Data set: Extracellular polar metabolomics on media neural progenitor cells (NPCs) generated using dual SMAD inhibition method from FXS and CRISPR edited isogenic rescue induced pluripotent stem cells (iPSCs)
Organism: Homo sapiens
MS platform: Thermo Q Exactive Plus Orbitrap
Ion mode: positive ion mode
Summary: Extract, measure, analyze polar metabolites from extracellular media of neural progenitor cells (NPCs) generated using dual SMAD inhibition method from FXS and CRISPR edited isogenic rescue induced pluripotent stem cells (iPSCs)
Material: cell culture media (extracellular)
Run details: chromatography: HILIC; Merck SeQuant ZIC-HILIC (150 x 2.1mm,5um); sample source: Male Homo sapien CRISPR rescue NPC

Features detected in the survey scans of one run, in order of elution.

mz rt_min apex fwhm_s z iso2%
130.134 12.14 3.9e4 19 - -
106.109 12.14 3.7e4 55 - -
74.099 12.17 6.4e4 17 - -
170.117 12.17 3.5e4 13 - -
150.055 12.17 3.3e4 16 - -
452.880 12.19 8.1e4 33 - -
152.107 12.19 4.4e4 10 - -
164.128 12.19 4.0e4 16 - -
70.066 12.21 4.9e5 29 1 -
256.983 12.21 6.5e4 91 - -
185.165 12.21 5.2e4 39 - -
200.092 12.21 4.4e4 9 - -
313.933 12.21 3.0e4 20 - -
335.944 12.24 4.5e4 46 - -
190.097 12.24 4.1e4 9 - -
107.107 12.24 4.1e4 22 - -
122.096 12.26 3.9e4 22 - -
127.106 12.26 3.5e4 10 - -
508.003 12.29 3.4e4 17 - -
91.054 12.31 9.9e4 42 - -
140.069 12.31 7.3e4 23 - -
222.116 12.31 6.9e4 25 - -
221.017 12.31 5.8e4 84 - -
133.101 12.31 4.9e4 19 - -
128.143 12.31 4.3e4 107 - -
103.087 12.31 4.1e4 25 - -
122.060 12.31 3.7e4 40 - -
150.077 12.34 1.4e5 32 - -
169.097 12.34 1.2e5 10 - -
118.083 12.34 8.7e4 12 - -
251.172 12.34 5.8e4 7 - -
152.082 12.34 4.6e4 32 - -
150.102 12.34 4.3e4 16 - -
400.244 12.34 3.9e4 13 - -
131.085 12.36 3.4e5 254 - -
118.082 12.36 8.2e4 56 - -
273.142 12.36 7.6e4 22 - -
142.122 12.36 6.3e4 199 - -
326.228 12.36 4.9e4 27 - -
105.074 12.36 4.8e4 59 - -
88.080 12.36 3.7e4 10 - -
150.091 12.38 8.0e4 14 - -
136.076 12.38 4.8e4 13 - -
88.079 12.41 9.6e4 40 - -
209.074 12.41 8.4e4 33 - -
225.144 12.41 6.5e4 56 - -
225.052 12.41 5.8e4 20 - -
160.116 12.41 3.7e4 14 - -
234.133 12.43 3.6e5 19 1 -
215.139 12.43 2.9e5 17 - -
198.112 12.43 2.2e5 19 - -
267.112 12.43 7.4e4 26 - -
231.181 12.43 6.4e4 116 - -
216.123 12.43 6.3e4 30 - -
225.123 12.43 6.1e4 46 - -
115.095 12.43 6.0e4 65 - -
459.302 12.43 5.0e4 19 - -
127.050 12.43 3.8e4 19 - -
312.212 12.46 2.0e5 143 - -
147.106 12.46 1.7e5 14 - -
462.247 12.46 1.6e5 14 - -
130.081 12.46 1.2e5 13 - -
118.134 12.46 1.2e5 59 - -
252.157 12.46 1.0e5 16 - -
188.139 12.46 6.2e4 33 - -
383.217 12.46 4.2e4 22 - -
213.094 12.46 3.7e4 19 - -
186.112 12.46 3.6e4 13 - -
283.036 12.46 3.5e4 10 - -
101.108 12.48 1.6e5 32 - -
417.376 12.48 6.5e4 74 - -
231.069 12.48 6.1e4 17 - -
147.168 12.48 4.8e4 9 - -
250.176 12.50 1.1e5 27 - -
359.163 12.50 1.0e5 17 - -
103.123 12.50 7.0e4 68 - -
212.106 12.50 6.8e4 32 - -
176.139 12.50 6.6e4 33 - -
217.166 12.50 6.2e4 25 - -
192.138 12.50 5.4e4 71 - -
385.028 12.50 5.3e4 19 - -
477.270 12.50 4.7e4 13 - -
169.094 12.53 4.7e5 16 - -
126.103 12.53 3.8e5 9 - -
358.200 12.53 3.5e5 13 1 -
250.051 12.53 3.2e5 26 - -
148.110 12.53 2.0e5 16 - -
294.202 12.53 1.6e5 91 - -
413.163 12.53 1.3e5 17 - -
337.169 12.53 1.3e5 17 - -
183.080 12.53 1.2e5 108 - -
173.128 12.53 9.2e4 45 - -
267.058 12.53 9.1e4 25 - -
251.135 12.53 8.8e4 20 - -
277.061 12.53 6.6e4 7 - -
328.207 12.53 6.6e4 19 - -
97.040 12.53 5.9e4 126 - -
195.134 12.53 5.2e4 16 - -
156.102 12.53 4.8e4 19 - -
210.113 12.53 3.9e4 7 - -
268.186 12.55 4.8e5 35 1 -
298.197 12.55 2.2e5 27 - -
112.076 12.55 2.0e5 20 - -
226.086 12.55 1.9e5 23 - -
315.187 12.55 1.7e5 17 - -
363.046 12.55 1.6e5 32 - -
238.176 12.55 1.3e5 33 - -
331.165 12.55 1.3e5 16 - -
82.066 12.55 1.2e5 32 - -
316.190 12.55 9.9e4 23 - -
353.146 12.55 8.4e4 22 - -
293.218 12.55 8.2e4 16 - -
435.146 12.55 7.4e4 16 - -
222.116 12.55 5.8e4 23 - -
345.035 12.55 5.0e4 19 - -
280.186 12.58 3.8e5 29 1 -
282.202 12.58 1.7e5 134 - -
130.082 12.58 1.1e5 12 - -
255.154 12.58 8.8e4 32 - -
140.070 12.58 7.7e4 26 - -
198.079 12.58 6.7e4 10 - -
147.055 12.58 6.1e4 16 - -
122.096 12.58 5.8e4 23 - -
225.090 12.58 4.7e4 17 - -
365.206 12.58 4.6e4 9 - -
202.155 12.58 4.4e4 23 - -
126.128 12.58 3.5e4 17 - -
148.119 12.60 6.9e4 19 - -
285.069 12.60 4.8e4 26 - -
201.159 12.60 3.3e4 13 - -
74.061 12.62 3.7e5 14 - -
210.108 12.62 1.4e5 30 - -
358.218 12.62 7.3e4 25 - -
184.073 12.62 5.9e4 22 - -
101.060 12.62 5.0e4 53 - -
193.122 12.62 4.4e4 9 - -
311.035 12.62 3.9e4 6 - -
83.086 12.62 3.6e4 13 - -
70.066 12.65 4.5e5 17 - -
239.160 12.65 7.4e4 43 - -
481.016 12.65 6.0e4 27 - -
439.276 12.65 5.2e4 32 - -
136.075 12.65 5.1e4 32 - -
252.191 12.67 1.5e5 113 - -
215.223 12.67 9.4e4 149 - -
182.023 12.67 4.2e4 19 - -
126.102 12.70 3.3e5 6 - -
71.061 12.70 4.9e4 20 - -
165.068 12.70 4.3e4 14 - -
105.115 12.70 4.2e4 19 - -
249.101 12.70 4.1e4 13 - -
150.077 12.72 1.3e5 20 - -
172.169 12.74 5.4e4 22 - -
211.144 12.74 5.4e4 36 - -
180.044 12.74 4.8e4 10 - -
231.069 12.77 5.7e4 7 - -
162.102 12.77 5.5e4 13 - -
156.991 12.77 5.1e4 20 - -
164.107 12.77 4.8e4 32 - -
126.066 12.77 4.5e4 14 - -
208.133 12.77 3.5e4 7 - -
172.133 12.79 5.4e4 56 - -
148.087 12.79 4.9e4 22 - -
140.021 12.79 4.9e4 13 - -
142.134 12.79 4.5e4 23 - -
272.185 12.79 4.5e4 13 - -
313.216 12.79 3.8e4 10 - -
452.880 12.82 5.3e4 13 - -
194.092 12.82 5.0e4 22 - -
313.175 12.82 3.3e4 14 - -
375.937 12.84 6.4e4 19 - -
128.107 12.84 5.6e4 33 - -
75.058 12.84 5.3e4 14 - -
164.118 12.84 4.8e4 7 - -
192.102 12.86 2.0e5 32 - -
179.154 12.86 1.8e5 30 - -
206.024 12.86 1.3e5 12 - -
137.107 12.86 7.2e4 16 - -
209.128 12.86 5.2e4 12 - -
124.112 12.86 4.5e4 25 - -
158.117 12.86 4.3e4 14 - -
191.186 12.89 2.4e5 87 - -
175.139 12.89 8.1e4 10 - -
270.109 12.89 5.8e4 100 - -
269.210 12.89 5.8e4 16 - -
127.050 12.89 5.4e4 6 - -
383.217 12.89 5.0e4 13 - -
181.133 12.89 4.3e4 10 - -
213.094 12.89 3.9e4 23 - -
292.186 12.91 1.9e5 71 - -
304.186 12.91 5.6e4 11 - -
326.228 12.91 5.2e4 52 - -
272.185 12.94 5.5e4 23 - -
83.086 12.94 4.9e4 13 - -
313.075 12.96 7.8e4 22 - -
97.040 12.96 6.1e4 11 - -
276.074 12.96 3.9e4 11 - -
175.106 12.98 2.1e5 26 - -
175.140 12.98 1.5e5 19 - -
70.064 12.98 9.7e4 22 - -
